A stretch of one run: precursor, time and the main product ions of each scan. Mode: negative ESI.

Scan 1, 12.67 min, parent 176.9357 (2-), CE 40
158.9502 100
78.9589 51
156.9460 19
80.9632 18
176.9357 9
158.9252 9
167.9306 5
76.9796 3

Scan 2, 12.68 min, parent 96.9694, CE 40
78.9589 100
96.9693 20

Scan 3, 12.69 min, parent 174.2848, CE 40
156.9458 100
78.9589 44

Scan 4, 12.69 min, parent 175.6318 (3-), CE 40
157.9495 100
78.9589 24
156.9460 8

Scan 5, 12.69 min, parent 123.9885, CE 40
78.9588 100
61.9880 50
94.0297 32
50.0389 21

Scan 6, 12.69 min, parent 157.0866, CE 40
78.9589 100

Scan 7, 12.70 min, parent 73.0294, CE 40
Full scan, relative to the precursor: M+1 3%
73.0294 100
71.0135 1

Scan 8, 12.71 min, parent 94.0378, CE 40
94.0378 100
76.9700 48
78.9590 31
66.0347 9
75.9901 3
66.0429 2
55.0592 1
74.0109 1

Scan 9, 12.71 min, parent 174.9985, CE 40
156.9460 100
78.9589 41

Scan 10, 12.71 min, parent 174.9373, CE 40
156.9460 100
78.9589 39

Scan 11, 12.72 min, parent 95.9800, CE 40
77.9695 100
78.9590 99
95.9801 47

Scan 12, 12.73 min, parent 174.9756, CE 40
156.9460 100
78.9590 43

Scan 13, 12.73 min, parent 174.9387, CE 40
156.9460 100
78.9590 43

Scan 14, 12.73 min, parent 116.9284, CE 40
100.9258 100
74.0246 6
72.0090 3
87.0171 3
105.9605 3
76.9417 2
52.9673 2

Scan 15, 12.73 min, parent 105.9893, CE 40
59.9963 100
78.9590 27
105.9893 17

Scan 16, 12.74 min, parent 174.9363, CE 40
156.9460 100
78.9590 43

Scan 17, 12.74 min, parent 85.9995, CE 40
78.9590 100
85.9996 74

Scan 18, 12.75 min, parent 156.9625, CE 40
78.9590 100

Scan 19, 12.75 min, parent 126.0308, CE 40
126.0307 100
99.1813 17
97.3494 14

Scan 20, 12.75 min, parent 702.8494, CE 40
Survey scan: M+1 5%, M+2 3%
174.9566 100
156.9460 55
350.9206 47
78.9589 7

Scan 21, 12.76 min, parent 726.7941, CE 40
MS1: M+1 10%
374.8666 100
356.8557 42
550.8315 25
278.8681 24
156.9461 10
276.8893 10
78.9589 9
338.8585 5

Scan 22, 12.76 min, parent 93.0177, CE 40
74.9907 100
76.9876 50
73.0115 42
65.0396 30

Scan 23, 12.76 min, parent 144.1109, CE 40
99.9258 100
144.1111 100
100.9257 10
83.0504 7
121.1289 7

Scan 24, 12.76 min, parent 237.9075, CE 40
158.9253 100
237.9078 50
78.9588 12
220.8812 6
157.9409 4

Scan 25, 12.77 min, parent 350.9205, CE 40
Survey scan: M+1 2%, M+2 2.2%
174.9566 100
156.9460 98
78.9590 27

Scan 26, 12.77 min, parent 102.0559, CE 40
102.0557 100
73.0295 34
84.0452 6

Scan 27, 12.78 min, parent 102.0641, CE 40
102.0640 100
73.0294 64
96.8098 10
58.3287 8
52.7310 8

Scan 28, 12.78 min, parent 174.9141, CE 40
156.9460 100
78.9590 42

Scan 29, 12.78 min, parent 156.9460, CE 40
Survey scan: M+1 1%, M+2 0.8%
78.9590 100
156.9460 88

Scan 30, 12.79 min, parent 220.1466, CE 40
220.1470 100
205.1230 25
148.0533 5
78.9590 3
55.0442 2
55.0469 2
105.0439 1
196.8790 1

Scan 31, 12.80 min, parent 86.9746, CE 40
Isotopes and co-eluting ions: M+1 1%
78.9590 100

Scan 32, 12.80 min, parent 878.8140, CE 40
174.9566 100
156.9460 57
350.9206 36
78.9589 9
526.8827 4
304.2732 4

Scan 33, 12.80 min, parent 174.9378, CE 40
156.9460 100
78.9590 42

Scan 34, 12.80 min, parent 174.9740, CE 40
156.9460 100
78.9590 42

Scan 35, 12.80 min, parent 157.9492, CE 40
78.9590 100
157.9496 79
79.9632 9
80.9631 7

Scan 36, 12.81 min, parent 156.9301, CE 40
78.9590 100

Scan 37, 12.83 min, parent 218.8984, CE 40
78.9591 100
133.0657 37

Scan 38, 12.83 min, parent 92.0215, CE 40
75.9902 100
74.9907 27
92.0215 12
60.9667 9
59.9671 6

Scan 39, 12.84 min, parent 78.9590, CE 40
78.9590 100

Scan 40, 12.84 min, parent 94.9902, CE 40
76.9700 100
78.9590 74
94.9904 52

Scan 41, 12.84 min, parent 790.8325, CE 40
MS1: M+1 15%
174.9568 100
156.9457 58
350.9206 42
340.8289 8
78.9589 8
607.3257 7
668.1780 7
275.3188 7
108.9522 6

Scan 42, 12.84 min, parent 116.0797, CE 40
99.9257 100
116.0800 10
73.0296 3

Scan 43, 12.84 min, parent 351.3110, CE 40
174.9566 100
156.9460 76
78.9590 23

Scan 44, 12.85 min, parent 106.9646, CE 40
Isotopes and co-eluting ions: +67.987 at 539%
78.9591 100
76.9798 28
102.1029 4

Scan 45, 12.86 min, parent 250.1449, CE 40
250.1449 100
231.8746 18
78.9590 16
178.0513 13
216.8506 9
231.0741 4
234.1116 4
179.0587 4
244.8577 3
218.1177 3

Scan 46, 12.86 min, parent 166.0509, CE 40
166.0540 100
79.9573 48
68.9957 31
150.0092 8
136.0534 5
80.9651 4
156.9461 3
78.9590 3
149.0100 1
121.0290 1
149.0493 1

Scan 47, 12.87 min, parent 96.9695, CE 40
78.9590 100
96.9694 18

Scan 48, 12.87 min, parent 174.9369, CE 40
156.9460 100
78.9590 43

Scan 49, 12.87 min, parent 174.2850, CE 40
156.9458 100
78.9589 40

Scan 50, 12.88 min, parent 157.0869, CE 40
78.9590 100

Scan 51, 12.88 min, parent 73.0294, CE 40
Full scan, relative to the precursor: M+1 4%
73.0294 100
71.0137 1

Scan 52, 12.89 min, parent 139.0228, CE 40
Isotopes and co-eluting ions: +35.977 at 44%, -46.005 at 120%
139.0232 100
109.0250 33
62.9641 21
78.9590 17
111.0089 8
94.9804 4
133.0251 4

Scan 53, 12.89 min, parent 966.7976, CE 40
174.9566 100
156.9461 57
350.9205 32
526.8847 10
78.9590 9
231.2858 4
304.2908 3
629.7006 2

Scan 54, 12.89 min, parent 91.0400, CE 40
74.9907 100
59.9671 6

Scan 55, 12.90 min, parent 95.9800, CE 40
77.9695 100
78.9590 94
95.9801 45
80.0852 3

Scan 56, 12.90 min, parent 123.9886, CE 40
78.9588 100
61.9881 58
62.9639 39
94.0292 26
78.9635 26

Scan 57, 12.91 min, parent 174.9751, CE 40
156.9460 100
78.9590 42

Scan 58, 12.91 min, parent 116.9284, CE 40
100.9258 100
74.0244 4
78.9592 4
101.9236 3

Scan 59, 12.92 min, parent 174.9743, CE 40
156.9460 100
78.9590 44

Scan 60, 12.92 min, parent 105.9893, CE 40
59.9963 100
78.9590 34
105.9893 14
64.0291 2

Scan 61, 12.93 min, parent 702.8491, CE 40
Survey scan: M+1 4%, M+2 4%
174.9565 100
156.9460 63
350.9205 42
78.9588 9

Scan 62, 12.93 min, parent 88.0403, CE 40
88.0401 100
78.9590 84
80.9632 67
51.0163 5

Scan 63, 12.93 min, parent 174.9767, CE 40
156.9460 100
78.9589 43

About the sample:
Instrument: Thermo Q Exactive HF-X Orbitrap
Run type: pooled QC
Method: data-dependent MS/MS, negative mode
Sample: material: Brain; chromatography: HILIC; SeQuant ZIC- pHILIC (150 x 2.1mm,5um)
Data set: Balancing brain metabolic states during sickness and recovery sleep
